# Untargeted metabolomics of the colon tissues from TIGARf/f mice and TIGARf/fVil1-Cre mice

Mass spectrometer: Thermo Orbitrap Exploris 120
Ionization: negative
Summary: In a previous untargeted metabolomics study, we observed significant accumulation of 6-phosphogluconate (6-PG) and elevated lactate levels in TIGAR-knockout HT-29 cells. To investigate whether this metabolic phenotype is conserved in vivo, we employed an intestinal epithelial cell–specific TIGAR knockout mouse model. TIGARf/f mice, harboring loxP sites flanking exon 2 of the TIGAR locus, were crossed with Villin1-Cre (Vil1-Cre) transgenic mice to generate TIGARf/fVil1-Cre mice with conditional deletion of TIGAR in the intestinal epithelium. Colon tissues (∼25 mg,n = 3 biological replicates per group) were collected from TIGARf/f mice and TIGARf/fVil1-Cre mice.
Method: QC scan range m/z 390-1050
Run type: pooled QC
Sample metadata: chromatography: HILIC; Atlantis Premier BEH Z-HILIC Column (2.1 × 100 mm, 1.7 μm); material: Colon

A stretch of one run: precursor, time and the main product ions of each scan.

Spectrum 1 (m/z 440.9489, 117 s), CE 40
mz=203.0869 | h=100 / mz=202.0788 | h=94 / mz=201.0715 | h=31 / mz=194.9398 | h=6 / mz=276.8902 | h=4

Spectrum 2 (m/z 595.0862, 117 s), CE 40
mz=203.0869 | h=100 / mz=202.0788 | h=95 / mz=201.0718 | h=30 / mz=267.0748 | h=10 / mz=135.0316 | h=7 / mz=157.0136 | h=4

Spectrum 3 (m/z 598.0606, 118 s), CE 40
mz=203.0872 | h=100 / mz=202.0788 | h=92 / mz=201.0710 | h=40 / mz=61.9886 | h=11

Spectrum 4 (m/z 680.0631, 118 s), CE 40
mz=203.0869 | h=100 / mz=202.0788 | h=97 / mz=201.0718 | h=34 / mz=61.9884 | h=5 / mz=135.0314 | h=5 / mz=267.0732 | h=4

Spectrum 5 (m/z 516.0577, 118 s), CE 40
mz=203.0873 | h=100 / mz=202.0788 | h=94 / mz=201.0715 | h=36

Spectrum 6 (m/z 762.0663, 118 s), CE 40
mz=203.0872 | h=100 / mz=202.0788 | h=91 / mz=201.0721 | h=35

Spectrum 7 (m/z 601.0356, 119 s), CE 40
mz=203.0871 | h=100 / mz=202.0788 | h=98 / mz=201.0714 | h=33 / mz=61.9885 | h=4

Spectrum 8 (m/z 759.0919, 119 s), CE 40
mz=203.0872 | h=100 / mz=202.0788 | h=97 / mz=201.0716 | h=34

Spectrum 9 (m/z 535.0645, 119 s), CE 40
mz=203.0871 | h=100 / mz=202.0788 | h=95 / mz=201.0713 | h=34 / mz=157.0135 | h=5

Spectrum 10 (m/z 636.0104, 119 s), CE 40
mz=203.0872 | h=100 / mz=202.0788 | h=95 / mz=201.0718 | h=35 / mz=61.9885 | h=9

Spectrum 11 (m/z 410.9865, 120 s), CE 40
mz=203.0869 | h=100 / mz=202.0788 | h=88 / mz=201.0712 | h=32 / mz=59.0139 | h=4

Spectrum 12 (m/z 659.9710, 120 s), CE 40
mz=203.0870 | h=100 / mz=202.0788 | h=95 / mz=201.0719 | h=35 / mz=61.9886 | h=7

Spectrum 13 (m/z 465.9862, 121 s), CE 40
mz=202.0788 | h=100 / mz=203.0870 | h=93 / mz=201.0717 | h=28 / mz=61.9886 | h=7 / mz=219.9776 | h=6

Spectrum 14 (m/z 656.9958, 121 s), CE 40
mz=203.0868 | h=100 / mz=202.0788 | h=90 / mz=201.0713 | h=34

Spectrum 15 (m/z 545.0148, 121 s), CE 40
mz=203.0869 | h=100 / mz=202.0788 | h=84 / mz=201.0718 | h=28

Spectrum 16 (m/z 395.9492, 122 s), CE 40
mz=203.0870 | h=100 / mz=202.0788 | h=98 / mz=201.0715 | h=35 / mz=61.9884 | h=5

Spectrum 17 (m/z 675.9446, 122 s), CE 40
mz=203.0871 | h=100 / mz=202.0788 | h=94 / mz=201.0713 | h=36 / mz=61.9885 | h=5

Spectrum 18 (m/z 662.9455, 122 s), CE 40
mz=203.0870 | h=100 / mz=202.0788 | h=92 / mz=201.0717 | h=33 / mz=61.9885 | h=4

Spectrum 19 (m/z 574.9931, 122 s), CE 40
mz=203.0872 | h=100 / mz=202.0788 | h=95 / mz=201.0716 | h=37

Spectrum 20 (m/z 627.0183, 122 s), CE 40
mz=203.0870 | h=100 / mz=202.0788 | h=98 / mz=201.0719 | h=38

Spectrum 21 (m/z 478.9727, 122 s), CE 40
mz=202.0788 | h=100 / mz=203.0869 | h=91 / mz=201.0714 | h=29

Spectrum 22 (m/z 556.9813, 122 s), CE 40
mz=203.0866 | h=100 / mz=202.0788 | h=91 / mz=201.0712 | h=37 / mz=61.9883 | h=4

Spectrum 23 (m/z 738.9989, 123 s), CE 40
mz=202.0788 | h=100 / mz=203.0872 | h=98 / mz=201.0718 | h=33

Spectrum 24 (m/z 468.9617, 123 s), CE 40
mz=203.0870 | h=100 / mz=202.0788 | h=87 / mz=201.0716 | h=38 / mz=141.0171 | h=12 / mz=59.0140 | h=12

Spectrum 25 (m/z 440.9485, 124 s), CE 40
mz=203.0871 | h=100 / mz=202.0788 | h=91 / mz=201.0721 | h=33

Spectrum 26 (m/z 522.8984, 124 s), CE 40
mz=203.0870 | h=100 / mz=202.0788 | h=98 / mz=201.0714 | h=39

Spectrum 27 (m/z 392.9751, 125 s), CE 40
mz=203.0872 | h=100 / mz=202.0788 | h=98 / mz=201.0716 | h=41 / mz=61.9885 | h=8 / mz=146.9663 | h=5

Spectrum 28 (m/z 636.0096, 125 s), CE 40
mz=203.0872 | h=100 / mz=202.0788 | h=94 / mz=201.0717 | h=36 / mz=61.9885 | h=8

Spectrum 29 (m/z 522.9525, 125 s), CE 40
mz=203.0871 | h=100 / mz=202.0788 | h=92 / mz=201.0716 | h=37

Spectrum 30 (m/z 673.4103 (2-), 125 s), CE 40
mz=202.0788 | h=100 / mz=203.0871 | h=97 / mz=201.0713 | h=37 / mz=166.0543 | h=7

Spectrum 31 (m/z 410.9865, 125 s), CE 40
mz=203.0868 | h=100 / mz=202.0788 | h=95 / mz=201.0711 | h=37 / mz=59.0140 | h=5 / mz=246.9834 | h=5

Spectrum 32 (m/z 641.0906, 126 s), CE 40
mz=203.0869 | h=100 / mz=202.0788 | h=93 / mz=201.0716 | h=34

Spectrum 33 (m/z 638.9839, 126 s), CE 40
mz=203.0871 | h=100 / mz=202.0788 | h=86 / mz=201.0716 | h=37 / mz=61.9886 | h=5

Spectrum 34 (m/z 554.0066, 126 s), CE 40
mz=203.0869 | h=100 / mz=202.0788 | h=92 / mz=201.0715 | h=31 / mz=61.9885 | h=7 / mz=202.9780 | h=4

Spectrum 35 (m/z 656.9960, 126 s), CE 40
mz=202.0788 | h=100 / mz=203.0871 | h=99 / mz=201.0715 | h=35

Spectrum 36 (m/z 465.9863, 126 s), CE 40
mz=203.0872 | h=100 / mz=202.0788 | h=97 / mz=201.0717 | h=37 / mz=61.9886 | h=5 / mz=219.9778 | h=5

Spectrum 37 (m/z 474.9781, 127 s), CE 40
mz=202.0788 | h=100 / mz=203.0874 | h=97 / mz=201.0716 | h=36 / mz=61.9885 | h=4

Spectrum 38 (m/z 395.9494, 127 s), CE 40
mz=203.0871 | h=100 / mz=202.0788 | h=91 / mz=201.0717 | h=33

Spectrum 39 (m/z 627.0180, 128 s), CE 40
mz=203.0871 | h=100 / mz=202.0788 | h=95 / mz=201.0716 | h=42

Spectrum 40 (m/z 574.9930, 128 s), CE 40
mz=203.0872 | h=100 / mz=202.0788 | h=98 / mz=201.0717 | h=38 / mz=202.9777 | h=4

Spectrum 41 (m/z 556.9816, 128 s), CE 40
mz=203.0872 | h=100 / mz=202.0788 | h=96 / mz=201.0715 | h=35

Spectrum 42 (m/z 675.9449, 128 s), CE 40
mz=203.0871 | h=100 / mz=202.0788 | h=97 / mz=201.0719 | h=35 / mz=61.9884 | h=5

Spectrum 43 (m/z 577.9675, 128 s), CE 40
mz=203.0872 | h=100 / mz=202.0788 | h=94 / mz=201.0715 | h=33

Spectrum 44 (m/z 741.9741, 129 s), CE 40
mz=203.0871 | h=100 / mz=202.0788 | h=81 / mz=201.0719 | h=26 / mz=61.9885 | h=5

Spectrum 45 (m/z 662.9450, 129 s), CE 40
mz=202.0788 | h=100 / mz=203.0869 | h=99 / mz=201.0716 | h=29

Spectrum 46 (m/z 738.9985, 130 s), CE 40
mz=203.0869 | h=100 / mz=202.0788 | h=97 / mz=201.0714 | h=31

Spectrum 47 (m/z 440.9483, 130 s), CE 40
mz=203.0870 | h=100 / mz=202.0788 | h=97 / mz=201.0715 | h=37

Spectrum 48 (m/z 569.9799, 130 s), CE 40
mz=203.0872 | h=100 / mz=202.0788 | h=96 / mz=201.0713 | h=33 / mz=61.9884 | h=4

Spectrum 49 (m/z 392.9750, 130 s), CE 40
mz=203.0871 | h=100 / mz=202.0788 | h=86 / mz=201.0715 | h=32 / mz=61.9886 | h=7

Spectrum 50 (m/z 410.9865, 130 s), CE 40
mz=203.0870 | h=100 / mz=202.0788 | h=95 / mz=201.0715 | h=36 / mz=59.0139 | h=5

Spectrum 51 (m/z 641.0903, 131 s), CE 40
mz=203.0871 | h=100 / mz=202.0788 | h=94 / mz=201.0714 | h=34 / mz=61.9885 | h=4

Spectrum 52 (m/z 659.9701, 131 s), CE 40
mz=203.0869 | h=100 / mz=202.0788 | h=83 / mz=201.0712 | h=37 / mz=61.9886 | h=5

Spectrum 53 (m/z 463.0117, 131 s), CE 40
mz=203.0873 | h=100 / mz=202.0788 | h=98 / mz=201.0718 | h=43 / mz=217.0034 | h=20 / mz=59.0140 | h=8 / mz=174.9918 | h=4

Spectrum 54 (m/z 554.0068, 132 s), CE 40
mz=202.0788 | h=100 / mz=203.0874 | h=100 / mz=201.0721 | h=44 / mz=61.9882 | h=16 / mz=143.9922 | h=6

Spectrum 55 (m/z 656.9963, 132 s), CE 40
mz=202.0788 | h=100 / mz=203.0873 | h=98 / mz=201.0712 | h=41 / mz=246.9810 | h=8 / mz=141.0168 | h=4 / mz=202.9769 | h=4

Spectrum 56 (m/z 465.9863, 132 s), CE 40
mz=203.0872 | h=100 / mz=202.0788 | h=96 / mz=201.0719 | h=38 / mz=219.9778 | h=10 / mz=61.9885 | h=9

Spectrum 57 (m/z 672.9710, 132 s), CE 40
mz=203.0869 | h=100 / mz=202.0788 | h=92 / mz=201.0718 | h=33 / mz=246.9815 | h=5 / mz=328.9854 | h=5

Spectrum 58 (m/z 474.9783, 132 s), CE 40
mz=203.0868 | h=100 / mz=202.0788 | h=99 / mz=201.0712 | h=35 / mz=61.9884 | h=5 / mz=203.0505 | h=5

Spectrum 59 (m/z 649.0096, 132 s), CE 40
mz=203.0871 | h=100 / mz=202.0788 | h=97 / mz=201.0717 | h=31

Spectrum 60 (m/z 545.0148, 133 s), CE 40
mz=203.0871 | h=100 / mz=202.0788 | h=99 / mz=201.0720 | h=26 / mz=217.0041 | h=5

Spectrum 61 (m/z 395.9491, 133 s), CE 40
mz=202.0788 | h=100 / mz=203.0869 | h=94 / mz=201.0714 | h=35 / mz=61.9885 | h=5

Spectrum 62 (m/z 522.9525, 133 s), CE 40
mz=203.0871 | h=100 / mz=202.0788 | h=98 / mz=201.0715 | h=43 / mz=176.9295 | h=4 / mz=358.8953 | h=4 / mz=276.9417 | h=4

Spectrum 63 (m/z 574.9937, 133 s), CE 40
mz=202.0788 | h=100 / mz=203.0874 | h=99 / mz=201.0717 | h=47 / mz=141.0174 | h=6 / mz=246.9837 | h=5 / mz=202.9777 | h=5

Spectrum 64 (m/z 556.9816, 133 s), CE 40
mz=203.0871 | h=100 / mz=202.0788 | h=98 / mz=201.0719 | h=35 / mz=61.9884 | h=7

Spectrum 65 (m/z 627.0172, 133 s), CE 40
mz=203.0869 | h=100 / mz=202.0788 | h=98 / mz=201.0714 | h=40 / mz=217.0034 | h=8

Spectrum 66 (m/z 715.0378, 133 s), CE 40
mz=202.0788 | h=100 / mz=203.0872 | h=94 / mz=201.0716 | h=46 / mz=141.0174 | h=6

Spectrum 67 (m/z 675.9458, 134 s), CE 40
mz=203.0870 | h=100 / mz=202.0788 | h=84 / mz=201.0711 | h=31 / mz=61.9885 | h=8

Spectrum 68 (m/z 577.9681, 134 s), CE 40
mz=202.0788 | h=100 / mz=203.0869 | h=92 / mz=201.0712 | h=34 / mz=331.9583 | h=6 / mz=61.9884 | h=6

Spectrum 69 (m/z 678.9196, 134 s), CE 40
mz=202.0788 | h=100 / mz=203.0872 | h=93 / mz=201.0713 | h=35 / mz=61.9885 | h=5

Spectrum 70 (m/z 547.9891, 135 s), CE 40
mz=203.0869 | h=100 / mz=202.0788 | h=99 / mz=201.0712 | h=39 / mz=61.9885 | h=8 / mz=219.9775 | h=5

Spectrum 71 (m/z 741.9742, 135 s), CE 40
mz=203.0869 | h=100 / mz=202.0788 | h=94 / mz=201.0707 | h=40 / mz=61.9885 | h=9

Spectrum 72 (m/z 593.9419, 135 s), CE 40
mz=203.0870 | h=100 / mz=202.0788 | h=98 / mz=201.0712 | h=34 / mz=61.9884 | h=8

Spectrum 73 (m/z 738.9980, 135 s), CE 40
mz=203.0875 | h=100 / mz=202.0788 | h=95 / mz=201.0724 | h=33 / mz=61.9883 | h=7 / mz=141.0172 | h=4

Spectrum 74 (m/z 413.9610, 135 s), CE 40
mz=203.0872 | h=100 / mz=202.0788 | h=96 / mz=201.0719 | h=33 / mz=61.9884 | h=7
